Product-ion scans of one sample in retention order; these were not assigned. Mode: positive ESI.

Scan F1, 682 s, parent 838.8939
s (> 30 %): m/z 702.862, 566.888, 226.951
m (5–30 %): m/z 770.835, 670.493, 641.136, 635.431, 634.881, 586.463, 585.448, 583.241, 564.145, 498.899, 430.916, 423.870, 368.226, 362.926, 341.307, 319.222, 291.195, 248.124, 228.953, 227.955, 227.071, 202.201, 175.123, 158.964, 143.084

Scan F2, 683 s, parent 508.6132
s (> 30 %): m/z 507.057, 506.586, 506.533, 505.526, 505.427, 505.369, 469.782, 469.324, 465.431, 457.854, 451.794, 441.328, 440.939, 439.154, 426.837, 371.161, 341.999, 276.165, 268.272, 256.322, 256.264, 254.287, 249.150, 235.136, 226.954, 221.102, 155.179, 102.094

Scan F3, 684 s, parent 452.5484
s (> 30 %): m/z 450.466, 450.330, 450.232, 436.441, 413.265, 405.224, 393.331, 385.184, 382.798, 311.850, 256.296, 244.287, 242.272, 226.957, 182.894, 158.967

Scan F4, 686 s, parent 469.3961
s (> 30 %): m/z 467.657, 466.653
m (5–30 %): m/z 467.755, 467.565, 467.493, 467.434, 467.406, 466.949, 466.441, 466.366, 452.531, 452.362, 430.519, 428.345, 422.459, 395.230, 345.177, 336.933, 329.056, 266.017, 243.308, 233.128, 228.015, 227.012, 201.006, 199.005, 159.006

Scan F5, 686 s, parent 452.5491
s (> 30 %): m/z 450.323, 386.276, 344.904, 341.258, 320.309, 317.328, 277.341, 251.017, 242.266, 227.009, 201.006, 180.042, 175.096, 159.005

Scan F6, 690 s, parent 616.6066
s (> 30 %): m/z 519.633, 207.206
m (5–30 %): m/z 614.726, 614.657, 613.792, 613.654, 595.755, 584.874, 584.677, 572.777, 567.691, 531.659, 487.521, 409.405, 393.430, 358.250, 337.345, 317.374, 305.334, 284.962, 275.308, 263.263, 257.228, 185.000, 165.176, 148.151, 108.136, 91.020

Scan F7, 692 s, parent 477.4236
s (> 30 %): m/z 477.418, 475.918, 475.550, 475.442, 475.337, 474.487, 474.429, 451.124, 450.313, 373.049, 371.260, 337.256, 285.902, 278.244, 273.247, 271.047, 236.211, 227.011, 205.142, 205.036, 130.025, 124.153

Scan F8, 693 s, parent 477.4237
s (> 30 %): m/z 475.494, 475.327, 475.281, 284.299, 256.265, 255.998, 242.930, 228.228, 211.063, 185.894, 158.970
m (5–30 %): m/z 474.314, 355.376, 341.705, 336.940, 326.365, 326.333, 275.194, 257.263, 247.054, 197.039

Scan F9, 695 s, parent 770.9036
s (> 30 %): m/z 498.906, 430.917, 226.951
m (5–30 %): m/z 767.603, 710.331, 702.884, 669.594, 635.592, 634.891, 626.389, 571.387, 566.895, 502.435, 497.430, 494.561, 490.288, 481.523, 437.067, 362.927, 354.957, 337.283, 294.948, 284.932, 230.975, 227.958, 158.968, 133.103, 90.978

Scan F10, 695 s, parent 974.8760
s (> 30 %): m/z 702.865, 494.566, 226.955
m (5–30 %): m/z 972.775, 938.806, 914.604, 841.497, 840.507, 838.852, 795.738, 770.843, 634.879, 606.478, 593.280, 590.839, 569.529, 541.089, 502.382, 496.576, 495.572, 430.915, 364.941, 362.931, 291.194, 246.307, 228.954, 198.102, 158.967

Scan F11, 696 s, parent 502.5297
s (> 30 %): m/z 500.522, 437.294, 435.245, 388.848, 295.946, 227.959, 226.947, 184.885
m (5–30 %): m/z 500.396, 500.347, 499.360, 465.178, 430.900, 271.236, 263.130, 252.874, 241.025, 235.130, 228.949, 205.126, 186.896, 162.999, 158.965

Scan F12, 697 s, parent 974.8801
s (> 30 %): m/z 838.837, 495.570, 494.566, 226.950
m (5–30 %): m/z 971.806, 971.757, 927.663, 908.317, 906.956, 906.830, 888.769, 871.677, 839.835, 839.570, 829.630, 790.853, 709.808, 579.419, 566.894, 558.858, 498.894, 496.578, 467.554, 430.915, 362.926, 336.932, 311.299, 216.928

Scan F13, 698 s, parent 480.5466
s (> 30 %): m/z 256.262, 228.232
m (5–30 %): m/z 478.290, 477.333, 450.436, 441.310, 428.071, 411.404, 326.338, 299.313, 284.295, 273.104, 272.315, 270.276, 257.268, 254.274, 249.168, 242.281, 242.244, 232.731, 229.238, 215.112, 201.065, 191.998, 188.051, 144.980, 138.070, 130.902

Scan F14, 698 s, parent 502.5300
s (> 30 %): m/z 500.518, 499.366, 364.929, 363.925, 320.855, 226.953
m (5–30 %): m/z 499.769, 470.178, 445.353, 437.247, 435.381, 434.289, 427.280, 423.402, 388.858, 373.898, 352.791, 329.239, 303.088, 298.983, 280.297, 248.139, 239.129, 221.261, 192.244, 186.890, 184.892, 158.959

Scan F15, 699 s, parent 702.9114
s (> 30 %): m/z 699.490, 698.983, 430.913, 362.930, 226.955, 158.964
m (5–30 %): m/z 701.399, 700.519, 700.008, 699.426, 698.718, 698.520, 698.465, 685.738, 634.870, 619.473, 566.889, 522.616, 499.926, 498.903, 434.929, 431.929, 386.302, 352.814, 296.984, 293.302, 292.302, 90.979

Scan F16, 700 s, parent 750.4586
s (> 30 %): m/z 746.846, 711.378, 710.385, 709.377
m (5–30 %): m/z 748.855, 748.519, 747.850, 746.019, 713.377, 712.385, 710.280, 709.273, 708.282, 694.343, 691.075, 683.440, 654.431, 582.863, 497.306, 494.565, 447.919, 430.911, 410.227, 277.002, 271.321, 268.301, 226.950, 158.971

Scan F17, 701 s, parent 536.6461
s (> 30 %): m/z 534.594, 534.450, 534.372, 534.335, 533.848, 533.578, 533.468, 504.308, 477.959, 466.199, 458.944, 455.315, 398.367, 388.828, 363.786, 338.382, 310.344, 289.778, 284.297, 282.276, 266.982, 264.980, 257.272, 255.293, 254.280, 226.954, 172.883, 134.017

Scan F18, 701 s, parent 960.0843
s (> 30 %): m/z 480.512
m (5–30 %): m/z 827.749, 753.547, 735.144, 714.289, 635.880, 608.329, 569.226, 523.579, 522.595, 521.287, 503.236, 494.241, 482.524, 481.518, 430.912, 362.925, 331.151, 311.931, 311.302, 297.165, 285.233, 256.259, 231.101, 226.950, 216.922, 200.983, 133.061

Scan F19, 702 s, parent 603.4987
s (> 30 %): m/z 601.599, 601.553, 601.451, 601.378, 600.545, 600.363, 566.902, 503.509, 502.499, 431.926, 362.933, 338.914, 291.196, 226.953, 159.977, 158.964, 122.112, 122.094
m (5–30 %): m/z 559.433, 558.698, 511.377, 466.359, 421.150, 420.811, 329.348, 294.942, 268.295, 245.111

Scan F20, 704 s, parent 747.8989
s (> 30 %): m/z 711.381, 710.386, 709.381
m (5–30 %): m/z 746.376, 745.838, 745.590, 745.414, 743.667, 718.884, 712.377, 709.656, 694.355, 675.451, 636.640, 603.453, 576.903, 513.928, 494.562, 475.020, 467.551, 335.035, 324.154, 294.934, 244.281, 226.949, 217.081, 216.932, 158.963

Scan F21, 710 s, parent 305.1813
s (> 30 %): m/z 303.196, 303.148, 303.118, 301.370, 190.981, 174.145, 126.978, 114.899

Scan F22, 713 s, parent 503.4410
s (> 30 %): m/z 501.515, 501.331, 500.514, 500.348, 458.472, 439.140, 411.781, 409.853, 371.174, 365.010, 296.950, 281.144, 268.314, 265.955, 252.874, 226.949, 175.017, 160.968
m (5–30 %): m/z 437.239, 388.848, 320.863, 298.158, 229.965, 184.888

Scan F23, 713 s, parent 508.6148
s (> 30 %): m/z 506.557, 506.411, 500.486, 493.548, 479.523, 469.924, 469.268, 465.302, 451.790, 445.131, 398.431, 385.196, 372.154, 365.227, 361.229, 319.178, 304.900, 302.971, 296.340, 279.232, 270.319, 270.287, 259.277, 242.288, 226.953, 192.106, 171.098, 158.965

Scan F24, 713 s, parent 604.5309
s (> 30 %): m/z 602.914, 601.561, 581.581, 565.582, 537.917, 536.579, 522.598, 474.300, 442.218, 433.333, 377.274, 371.149, 366.898, 364.273, 363.270, 362.931, 362.271, 345.208, 341.267, 336.918, 309.280, 287.162, 284.817, 279.189, 268.967, 228.961, 226.954, 209.070

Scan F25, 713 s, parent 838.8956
s (> 30 %): m/z 702.866, 430.917, 226.954
m (5–30 %): m/z 770.851, 758.585, 704.650, 703.875, 634.882, 586.455, 585.449, 566.890, 551.506, 517.972, 498.904, 479.227, 478.348, 394.307, 362.926, 301.062, 293.213, 291.192, 271.132, 228.961, 227.960, 223.204, 158.962, 111.047, 95.087

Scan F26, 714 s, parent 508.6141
s (> 30 %): m/z 506.559, 506.528, 506.436, 506.328, 505.505, 505.420, 496.246, 482.113, 474.790, 472.812, 464.467, 438.266, 371.162, 362.920, 349.263, 348.178, 343.220, 278.792, 270.319, 257.303, 257.275, 256.299, 226.950, 123.061, 91.070
m (5–30 %): m/z 484.278, 211.200, 109.099

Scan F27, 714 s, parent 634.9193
s (> 30 %): m/z 430.911, 362.924, 226.950, 158.962
m (5–30 %): m/z 633.410, 598.399, 569.303, 551.246, 530.046, 498.907, 494.558, 482.524, 459.374, 457.312, 431.915, 423.446, 423.317, 363.930, 336.305, 283.256, 282.308, 264.150, 250.246, 244.148, 228.956, 221.115, 218.822, 149.130

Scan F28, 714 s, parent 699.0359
s (> 30 %): m/z 566.883, 430.917, 226.951
m (5–30 %): m/z 696.616, 696.402, 669.472, 665.465, 662.890, 634.881, 554.344, 523.596, 498.905, 455.505, 391.111, 385.214, 362.925, 352.906, 311.286, 294.942, 244.936, 227.951, 216.148, 200.954, 195.118, 163.118, 158.963, 135.943, 133.083

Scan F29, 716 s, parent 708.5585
s (> 30 %): m/z 664.446, 663.445, 551.322, 495.260
m (5–30 %): m/z 706.543, 706.496, 705.459, 670.627, 665.446, 608.395, 607.380, 575.124, 558.769, 552.329, 551.413, 497.285, 496.272, 472.362, 467.522, 466.523, 441.211, 439.201, 433.967, 383.142, 362.923, 236.148, 226.951, 215.087

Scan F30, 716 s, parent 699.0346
s (> 30 %): m/z 566.883, 430.911, 226.950
m (5–30 %): m/z 696.641, 696.510, 669.952, 665.428, 664.949, 657.382, 653.159, 634.869, 570.548, 569.014, 560.478, 523.449, 498.901, 497.264, 443.081, 440.200, 431.905, 362.923, 311.293, 291.143, 287.059, 231.057, 228.968, 162.133, 158.962

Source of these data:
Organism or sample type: Cyanobacteria
Mass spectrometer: maXis
Preparation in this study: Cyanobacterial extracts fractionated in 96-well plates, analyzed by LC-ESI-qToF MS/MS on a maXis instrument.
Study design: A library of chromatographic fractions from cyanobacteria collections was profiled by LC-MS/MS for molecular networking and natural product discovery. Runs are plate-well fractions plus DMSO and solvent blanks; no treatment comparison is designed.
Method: LC-ESI-qToF MS/MS, maXis
Data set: Cyanobacteria
